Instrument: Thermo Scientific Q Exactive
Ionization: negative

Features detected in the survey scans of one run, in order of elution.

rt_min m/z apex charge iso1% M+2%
4.00 313.086 4.9e4 - - -
4.01 250.068 4.6e5 - - -
4.01 350.109 3.6e5 1 18 -
4.01 199.037 2.7e5 - - -
4.01 127.989 2.3e5 - - -
4.01 294.094 2.2e5 - - -
4.01 185.022 2.0e5 - - -
4.01 499.051 1.7e5 - - -
4.01 173.082 1.6e5 - - -
4.01 239.087 1.6e5 - - -
4.01 485.086 1.3e5 - - -
4.01 287.034 1.3e5 - - -
4.01 251.018 9.9e4 - - -
4.01 194.960 9.1e4 - - -
4.01 261.028 8.1e4 - - -
4.01 687.132 6.9e4 - - -
4.01 299.092 6.7e4 - - -
4.01 312.087 6.5e4 - - -
4.01 209.049 5.2e4 - - -
4.01 196.072 5.1e4 - - -
4.01 624.066 5.1e4 - - -
4.01 227.092 4.6e4 - - -
4.01 685.200 4.5e4 - - -
4.02 124.052 3.8e5 - - -
4.02 675.095 3.4e5 1 23 -
4.02 262.002 1.4e5 - - -
4.02 339.048 1.0e5 - - -
4.02 223.064 9.7e4 - - -
4.02 145.062 8.3e4 - - -
4.02 168.981 8.2e4 - - -
4.02 698.122 8.1e4 - - -
4.02 201.077 7.4e4 - - -
4.02 260.023 5.7e4 - - -
4.02 528.137 5.6e4 - - -
4.02 215.056 5.6e4 - - -
4.02 230.114 5.5e4 - - -
4.02 125.072 5.2e4 - - -
4.02 189.088 4.6e4 - - -
4.03 96.960 1.8e5 - - -
4.03 179.035 9.7e4 - - -
4.03 463.062 4.9e4 - - -
4.03 166.016 1.3e5 - - -
4.03 342.083 5.8e4 - - -
4.04 79.957 4.8e5 - - -
4.04 125.007 3.6e5 - - -
4.04 135.030 2.8e5 - - -
4.04 154.965 2.6e5 - - -
4.04 527.133 2.3e5 - - -
4.04 221.066 1.5e5 - - -
4.04 111.947 1.3e5 - - -
4.04 587.073 1.0e5 - - -
4.04 182.046 9.2e4 - - -
4.04 106.981 7.8e4 - - -
4.04 712.088 6.0e4 - - -
4.04 436.969 5.4e4 - - -
4.04 243.123 5.4e4 - - -
4.05 462.059 4.1e5 - - -
4.05 201.113 1.3e5 - - -
4.05 187.061 8.5e4 - - -
4.05 150.023 5.3e4 - - -
4.06 76.970 5.8e4 - - -
4.07 305.045 9.2e4 - - -
4.07 203.067 5.2e4 - - -
4.07 91.030 5.1e4 - - -
4.08 124.052 2.5e5 - - -
4.08 122.976 2.3e5 - - -
4.08 131.084 2.2e5 - - -
4.08 106.041 2.1e5 - - -
4.08 484.040 7.4e4 - - -
4.08 344.654 4.9e4 - - -
4.09 159.066 3.7e5 - - -
4.09 141.020 1.2e5 - - -
4.09 135.971 9.5e4 - - -
4.09 164.000 7.8e4 - - -
4.09 96.962 7.5e4 - - -
4.09 189.077 5.5e4 - - -
4.09 231.087 5.0e4 - - -
4.09 194.906 4.7e4 - - -
4.10 124.991 1.1e5 - - -
4.10 95.980 6.7e4 - - -
4.10 278.000 4.9e4 - - -
4.11 279.094 4.9e5 1 11 -
4.11 123.963 2.5e5 - - -
4.11 325.184 1.5e5 1 21 -
4.11 173.093 1.4e5 - - -
4.11 124.984 8.3e4 - - -
4.11 173.045 8.2e4 - - -
4.11 146.063 6.8e4 - - -
4.11 182.971 6.1e4 - - -
4.11 341.113 6.0e4 - - -
4.12 165.019 3.9e5 - - -
4.12 282.084 1.7e5 - - -
4.12 116.929 1.7e5 - - -
4.12 148.952 1.1e5 - - -
4.12 402.359 7.1e4 - - -
4.12 138.971 6.5e4 - - -
4.13 233.154 2.5e5 - - -
4.13 227.201 2.3e5 - - -
4.13 187.003 2.1e5 - - -
4.13 164.058 1.7e5 - - -
